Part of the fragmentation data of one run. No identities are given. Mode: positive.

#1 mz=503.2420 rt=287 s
strong (>30%): 272.1210
medium (5-30%): 107.0464 138.0879 154.0824 254.1106 260.1215 366.1602 503.2406
weak (<5%): 94.0628 120.0780 136.0719 200.1021 212.1015 257.0987 397.2016

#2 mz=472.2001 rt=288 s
strong (>30%): 107.0463 366.1599 472.1989
medium (5-30%): 79.0521 94.0626 154.0820 186.0855 198.0860 200.1017 258.1051 260.1212 306.1403 365.1515
weak (<5%): 123.0405 136.0721 166.0818 177.0499 213.0854 259.1126 272.1210 292.1255 364.1443

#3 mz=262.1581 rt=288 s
strong (>30%): 57.0318 99.0772 113.0559 127.0712
medium (5-30%): 81.0670 93.0669 107.0820 109.0613 111.0766 181.1158 185.1111 227.1204
weak (<5%): 97.0616 133.9125 148.8485

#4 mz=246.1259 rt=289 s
strong (>30%): 81.0672 109.0612 135.0759 169.0804 193.1159 211.1256
medium (5-30%): 79.0516 85.0619 107.0819 111.0406 123.0764 123.1126 125.0918 147.1118 165.1219 175.1060 183.1322 229.1006 229.1360
weak (<5%): 109.0975 127.0712 151.1069

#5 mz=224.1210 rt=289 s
strong (>30%): 93.0668 165.0493 224.1206
medium (5-30%): 58.0635 60.0789 71.0467 79.0516 91.0512 113.9602 119.0453 121.0607
weak (<5%): 53.0372 72.9349 95.0460 105.0411 126.0176 131.9701 141.9538 155.9694 159.9638 177.9496 200.9655

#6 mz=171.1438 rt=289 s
strong (>30%): 72.0420 83.0829 89.0680 171.1435
medium (5-30%): 55.0527 89.9369 93.0667 107.9468 111.0768 125.0921 130.9621 148.9725
weak (<5%): 69.0677 79.0518 107.0816 111.0405

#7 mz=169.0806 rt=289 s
strong (>30%): 81.0671 109.0612 123.0765
medium (5-30%): 79.0516 95.0457 95.0825 111.0405 127.0715 141.0864 141.1348 151.0706 169.0804
weak (<5%): 55.0526 59.0518 70.0164

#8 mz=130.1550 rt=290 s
strong (>30%): 88.1092 130.1548
medium (5-30%): 57.0682 74.0211 74.0940 77.9961 87.0012
weak (<5%): 71.9269 84.0777 85.0622 86.0938 108.0366 113.9600

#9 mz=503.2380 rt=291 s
strong (>30%): 107.0457 138.0869 272.1190 366.1576
medium (5-30%): 154.0814 200.1005 254.1095 260.1196 503.2373
weak (<5%): 79.0515 94.0621 120.0768 136.0713 166.0804 212.1002 257.0961 397.2002

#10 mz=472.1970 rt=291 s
strong (>30%): 107.0456 366.1570 472.1957
medium (5-30%): 79.0517 94.0619 136.0714 154.0810 186.0852 200.1002 258.1037 260.1190 306.1374
weak (<5%): 198.0850 259.1118 292.1207 364.1416 365.1488

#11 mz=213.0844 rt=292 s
strong (>30%): 91.0513 119.0453 213.0842
medium (5-30%): 88.0729 107.0457 137.0552 152.0571 157.0596 167.0800 185.0898 195.0739
weak (<5%): 67.0520 93.0669 95.0461 95.0823 107.0820 109.0613 129.0657 142.0730 157.0963 165.0644 170.0674

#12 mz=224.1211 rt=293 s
strong (>30%): 93.0668 165.0492 224.1207
medium (5-30%): 58.0635 60.0789 79.0516 91.0513 113.9599 119.0451 121.0610
weak (<5%): 53.0371 72.9346 95.0463 103.0510 105.0412 126.0179 141.9542 155.9697 159.9639 200.9659 221.7458

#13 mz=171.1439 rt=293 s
strong (>30%): 72.0420 83.0828 89.0680 171.1435
medium (5-30%): 55.0527 89.9370 93.0669 107.9469 111.0766 125.0919 130.9623 148.9724
weak (<5%): 51.0565 51.8983 57.0147 81.0673 107.0817 156.1696

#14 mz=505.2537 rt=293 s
strong (>30%): 107.0456 108.0772 168.0964 274.1346 399.2142 505.2525
medium (5-30%): 55.0527 83.0827 126.0873 150.0865 166.0809 167.0890 180.0963 214.1156 233.1573 272.1188 273.1230 275.1660 293.1762
weak (<5%): 79.0517 339.1953 381.2024

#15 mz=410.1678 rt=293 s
strong (>30%): 107.0457 213.0841
medium (5-30%): 91.0513 119.0454
weak (<5%): 79.0515 97.0616

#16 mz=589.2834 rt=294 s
strong (>30%): 343.1537 589.2824
medium (5-30%): 136.0714 164.0653 211.1157 225.1309
weak (<5%): 180.0961 187.1973 283.1362 464.2009 467.2243

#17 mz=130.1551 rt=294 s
strong (>30%): 88.1092 130.1549
medium (5-30%): 57.0683 74.0213 74.0939 87.0010
weak (<5%): 77.9963 84.0781 96.0059 113.9601

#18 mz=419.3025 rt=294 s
strong (>30%): 57.0683 71.0832 85.0984 149.0186
medium (5-30%): 127.1443 161.0267 284.0884 307.6771 356.8451

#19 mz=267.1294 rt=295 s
strong (>30%): 107.0456 267.1290
medium (5-30%): 105.0301 105.0663 121.0612 133.0605 147.0754 159.0755
weak (<5%): 79.0515 91.0510 123.0763 135.0764 145.0601 161.0907 173.0904

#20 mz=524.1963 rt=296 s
strong (>30%): 105.0301 267.0772
medium (5-30%): 69.0313 85.0256 91.0513 97.0252 123.0403 145.0451 249.0676
weak (<5%): 79.0518 95.0457 127.0351 236.8036 287.8637 295.0022 314.2262 354.3040

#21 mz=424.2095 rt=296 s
strong (>30%): 86.0936 130.0609 236.0989 294.1025 311.1286
medium (5-30%): 107.0457 144.0759 146.0553 170.0539 188.0643 200.0640 205.0911 206.0900 222.0838 234.0836 248.0985 318.1702 424.2088
weak (<5%): 154.0599 158.0548 276.0934 378.2068

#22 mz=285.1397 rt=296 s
strong (>30%): 107.0457
medium (5-30%): 121.0607 133.0606 135.0759 147.0758 159.0749 173.0903 267.1292
weak (<5%): 79.0515 91.0514 93.0669 97.0616 105.0666 119.0820 121.0970 123.0764 145.0601

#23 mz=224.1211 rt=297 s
strong (>30%): 93.0669 165.0492 224.1206
medium (5-30%): 58.0635 60.0790 79.0517 91.0512 113.9603 119.0453 121.0609
weak (<5%): 53.0370 77.0361 95.0459 102.1182 103.0508 105.0413 141.9541 155.9696 159.9641 188.8616 200.9658 207.1303

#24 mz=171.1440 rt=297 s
strong (>30%): 72.0421 89.0680 171.1435
medium (5-30%): 55.0527 83.0828 89.9369 93.0667 111.0769 125.0919 130.9620 148.9721
weak (<5%): 55.9778 81.0160 97.0616 113.0560 153.0859

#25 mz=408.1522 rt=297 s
strong (>30%): 105.0301 107.0457
medium (5-30%): 69.0313 127.0348 267.0774
weak (<5%): 95.0461 97.0253 231.0576 249.0673

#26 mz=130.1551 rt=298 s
strong (>30%): 88.1092 130.1548
medium (5-30%): 57.0682 74.0211 74.0939 87.0012
weak (<5%): 57.9819 72.9347 77.9959 84.0416 84.0779 89.9367 103.0509 113.9599

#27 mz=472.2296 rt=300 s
strong (>30%): 180.0959
medium (5-30%): 108.0409 124.0717 138.0870 168.0598 303.1602 347.1482 472.2268
weak (<5%): 120.0769 121.0849

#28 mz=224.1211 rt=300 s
strong (>30%): 93.0673 165.0501 224.1218
medium (5-30%): 58.0638 60.0793 79.0521 91.0518 113.9604 119.0457 121.0615
weak (<5%): 53.0373 77.0362 95.0465 97.9660 103.0512 105.0416 140.1794 141.9547 155.9704 159.9650 177.9517 200.9667

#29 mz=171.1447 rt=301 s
strong (>30%): 72.0424 83.0830 89.0684 171.1443
medium (5-30%): 55.0529 89.9374 93.0670 111.0774 125.0924 130.9628 148.9728
weak (<5%): 54.8972 71.9274 72.9351 80.9573 87.8734 90.0584 107.9471 153.0859

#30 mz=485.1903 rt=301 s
strong (>30%): 243.0807 378.1423
medium (5-30%): 172.0820 216.0707 244.0880 379.1498
weak (<5%): 198.0604 200.0759 257.0965

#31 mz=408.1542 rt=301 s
strong (>30%): 105.0306
medium (5-30%): 69.0315 79.0521 95.0468 95.0829 97.0623 99.0413 107.0463 113.0567 127.0350 267.0783
weak (<5%): 55.0531 67.0525 93.0673 105.0672 121.0976 123.0775 163.0715 233.9065 249.0707 270.7085 373.1143

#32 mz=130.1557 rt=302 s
strong (>30%): 88.1094 130.1552
medium (5-30%): 57.0684 74.0213 74.0942 87.0015
weak (<5%): 71.9271 72.8989 74.9062 77.9963 84.0418 84.0784 85.0621 86.0040 86.0935 89.9369 96.0062 113.9603 115.0223

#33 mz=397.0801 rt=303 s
strong (>30%): 113.0200 153.0137 165.0132 277.0256
medium (5-30%): 97.0255 125.0196 147.0397 183.0229 273.0669 397.0791
weak (<5%): 119.0454 137.0191 167.0291 179.0289 189.0137 191.0275 203.0282 285.0659

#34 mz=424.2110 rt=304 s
strong (>30%): 86.0938 130.0614 188.0649 236.0998 294.1035 311.1295
medium (5-30%): 107.0458 146.0552 170.0549 200.0656 205.0911 206.0905 222.0848 234.0842 248.0994 318.1707 424.2125
weak (<5%): 79.0520 118.0612 121.0250 221.0761 378.2076

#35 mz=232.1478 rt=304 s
strong (>30%): 97.0620 99.0411
medium (5-30%): 57.0320 59.0476 69.0678 79.0520 95.0828 101.0567 109.0980 123.0769 137.0918
weak (<5%): 55.0529 67.0522 73.0317 115.0715 157.0814 180.1490

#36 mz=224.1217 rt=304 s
strong (>30%): 93.0671 165.0497 224.1213
medium (5-30%): 58.0636 60.0791 79.0518 91.0515 113.9603 119.0458 121.0612
weak (<5%): 53.0373 56.9406 77.0364 95.0462 97.9656 103.0511 105.0415 137.1804 141.9541 155.9699 159.9641 200.9664

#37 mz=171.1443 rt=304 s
strong (>30%): 72.0423 89.0683 171.1442
medium (5-30%): 55.0529 83.0830 89.9374 107.9472 111.0772 125.0923 130.9626 148.9724
weak (<5%): 50.9630 69.0678 71.9270 139.9367 143.1275

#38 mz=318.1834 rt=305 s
strong (>30%): 97.0619 99.0411 157.0813
medium (5-30%): 55.0528 57.0320 86.0938 95.0826 101.0567 109.0615 115.0719 123.0766 137.0919 146.0559 188.0652 205.0912 318.1795
weak (<5%): 73.0627 109.0978 111.0410 169.0807 203.0849 301.1558

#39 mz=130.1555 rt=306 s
strong (>30%): 88.1095 130.1552
medium (5-30%): 57.0684 74.0216 74.0942 87.0014
weak (<5%): 77.9964 84.0421 84.0782 85.0622 89.9372 113.9604

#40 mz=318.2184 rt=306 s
strong (>30%): 97.0619 99.0411 157.0813
medium (5-30%): 55.0529 57.0320 73.0626 86.0938 95.0824 101.0569 109.0617 115.0718 146.0558 188.0646 205.0910
weak (<5%): 59.0476 69.0680 79.0518 85.0259 111.0408 123.0766 125.0561 169.0807

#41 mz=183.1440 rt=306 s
strong (>30%): 72.0786
medium (5-30%): 57.0684 113.9603 156.1337
weak (<5%): 55.0529 56.9408 72.9350 85.0622 97.9659 100.0729 123.0769 131.9703 159.9646

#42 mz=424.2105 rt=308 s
strong (>30%): 86.0938 107.0460 130.0612 236.0994 294.1036 311.1296
medium (5-30%): 146.0555 170.0548 188.0645 200.0647 205.0908 206.0905 222.0841 234.0842 248.0989 318.1713 424.2096
weak (<5%): 79.0517 91.0515 111.0776 144.0760 158.0549

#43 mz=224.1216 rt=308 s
strong (>30%): 93.0671 165.0498 224.1213
medium (5-30%): 58.0636 60.0792 79.0519 91.0515 95.0463 119.0453 121.0612
weak (<5%): 72.0783 72.9348 77.0361 97.9654 103.0511 105.0415 113.9602 141.9546 155.9700 159.9644 177.9521 200.9660

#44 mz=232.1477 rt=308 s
strong (>30%): 97.0620
medium (5-30%): 55.0528 57.0319 59.0476 67.0524 69.0679 79.0518 95.0828 99.0412 101.0566 109.0980 123.0767 137.0920 215.1204
weak (<5%): 82.9120 115.0715 143.1090 143.9520 156.1698 167.0784 179.1022

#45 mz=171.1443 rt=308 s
strong (>30%): 72.0422 83.0830 89.0682 171.1441
medium (5-30%): 55.0528 89.9372 111.0770 125.0924 130.9620 148.9725
weak (<5%): 80.9413 93.0668 139.1130 153.0860

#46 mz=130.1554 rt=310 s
strong (>30%): 88.1094 130.1552
medium (5-30%): 57.0684 74.0214 74.0942 87.0015
weak (<5%): 55.0149 77.9965 78.0193 78.9204 84.0780 86.0936 89.9370 103.0513 113.9603 116.0060

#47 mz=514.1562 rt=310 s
strong (>30%): 123.0403 193.0439 315.0768
medium (5-30%): 126.0180 135.0401
weak (<5%): 55.0529 93.0668 123.0769 133.0969 255.0574 297.0671 345.7348 421.3040

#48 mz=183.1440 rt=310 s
strong (>30%): 72.0786 113.9603
medium (5-30%): 56.9408 57.0684 72.9350 90.9448 95.0826 97.9659 123.0768 131.9705 141.9543 156.1336 159.9644
weak (<5%): 74.9503 81.0672 85.0619 118.9634 123.1133 125.0926 137.0917 155.1502

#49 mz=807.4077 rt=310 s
strong (>30%): 180.0965
medium (5-30%): 124.0720 138.0870 181.1000 272.1205 285.1514 303.1615 305.1764 343.1547 344.1616 345.1678 593.3113 595.3293 670.3273 701.3638
weak (<5%): 120.0772 164.0661 166.0816 271.1366 273.1224 331.1537 470.2499

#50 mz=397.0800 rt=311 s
strong (>30%): 113.0197 125.0199 153.0136 165.0133 272.1207 273.0671 277.0256 397.0795
medium (5-30%): 89.0121 91.0514 97.0254 97.0619 126.0188 147.0398 182.0023 183.0234 207.0233 223.8106 278.3241 285.0668 294.1400 357.0042

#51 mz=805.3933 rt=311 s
strong (>30%): 180.0966 272.1196 303.1612 343.1546
medium (5-30%): 124.0723 136.0715 138.0872 164.0654 258.1046 344.1623 468.2377 591.3009 593.3140 668.3104
weak (<5%): 107.0461 166.0814 181.1005 225.1313 271.1382 285.1507 330.1473 699.3504

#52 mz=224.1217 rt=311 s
strong (>30%): 93.0671 165.0497 224.1214
medium (5-30%): 58.0636 60.0792 79.0518 91.0516 95.0462 113.9602 119.0452 121.0612
weak (<5%): 53.0371 56.9407 77.0361 103.0513 105.0414 141.9547 155.9706 159.9644 200.9660 205.0629

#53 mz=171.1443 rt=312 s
strong (>30%): 72.0422 89.0682 171.1441
medium (5-30%): 55.0529 83.0831 89.9372 93.0672 111.0770 125.0922 130.9628 148.9731
weak (<5%): 84.9746 107.0820 153.0871 161.8473

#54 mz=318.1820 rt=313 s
strong (>30%): 97.0618 99.0410 101.0568 115.0719
medium (5-30%): 57.0321 69.0678 79.0516 81.0674 95.0826 109.0617 109.0978 111.0771 113.0561 123.0766 125.0559 137.0918 143.0663 155.1014 157.0811 223.1268 301.1548 318.1790

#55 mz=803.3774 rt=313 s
strong (>30%): 180.0966 272.1189 343.1547
medium (5-30%): 107.0459 122.0566 124.0718 136.0715 160.0851 164.0659 258.1047 271.1368 284.1211 285.1511 301.1457 303.1620 344.1621 433.0398 468.2385 589.2827 679.8265 690.3015 697.3441

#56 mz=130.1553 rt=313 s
strong (>30%): 88.1094 130.1552
medium (5-30%): 57.0684 74.0214 74.0941 87.0014
weak (<5%): 51.0379 75.0474 77.9966 84.0418 84.0783 85.0623 113.9603 120.1123

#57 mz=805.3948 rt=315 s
strong (>30%): 180.0966 272.1202 303.1617 343.1549
medium (5-30%): 120.0773 124.0722 136.0715 138.0876 164.0660 258.1057 271.1360 285.1512 344.1623 468.2347 591.2993 593.3181 668.3127 699.3560
weak (<5%): 107.0459 166.0816 225.1316 330.1443

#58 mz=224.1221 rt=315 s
strong (>30%): 93.0672 165.0498 224.1214
medium (5-30%): 58.0636 60.0791 79.0519 91.0516 113.9602 119.0454 121.0613
weak (<5%): 56.9407 72.9351 77.0361 95.0464 97.9657 103.0511 105.0416 141.9545 155.9695 159.9641 177.9512 200.9662

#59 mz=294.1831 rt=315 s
strong (>30%): 55.0528 97.0984 125.0924 203.1218 259.1461
medium (5-30%): 55.0165 57.0320 67.0523 69.0317 69.0678 79.0520 81.0671 83.0830 107.0824 120.1215 135.0764 153.0861 171.0965 189.1063 200.0434 227.1209 245.1311

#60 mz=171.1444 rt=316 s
strong (>30%): 72.0422 83.0830 89.0683 171.1439
medium (5-30%): 55.0529 89.9371 107.0822 111.0773 130.9627 148.9726 153.0863
weak (<5%): 69.0679 107.9471 125.0927

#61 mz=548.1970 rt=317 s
strong (>30%): 105.0304 107.0460 267.0784
medium (5-30%): 69.0315 127.0350
weak (<5%): 79.0518 95.0463 123.0402 126.0181 231.0582 249.0679 512.2526 513.2552

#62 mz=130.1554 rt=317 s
strong (>30%): 88.1095 130.1552
medium (5-30%): 57.0685 74.0215 74.0943 87.0014
weak (<5%): 77.9964 84.0784 85.0622 113.9604

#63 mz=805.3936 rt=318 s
strong (>30%): 180.0966 272.1198 303.1612 343.1543
medium (5-30%): 124.0722 138.0873 164.0655 258.1050 285.1509 330.1471 344.1623 468.2344 591.2972 593.3188 668.3121 699.3522
weak (<5%): 107.0457 136.0714 166.0820 271.1357 284.1196 411.2129

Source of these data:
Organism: Mus musculus
Mass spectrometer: Q Exactive
Title: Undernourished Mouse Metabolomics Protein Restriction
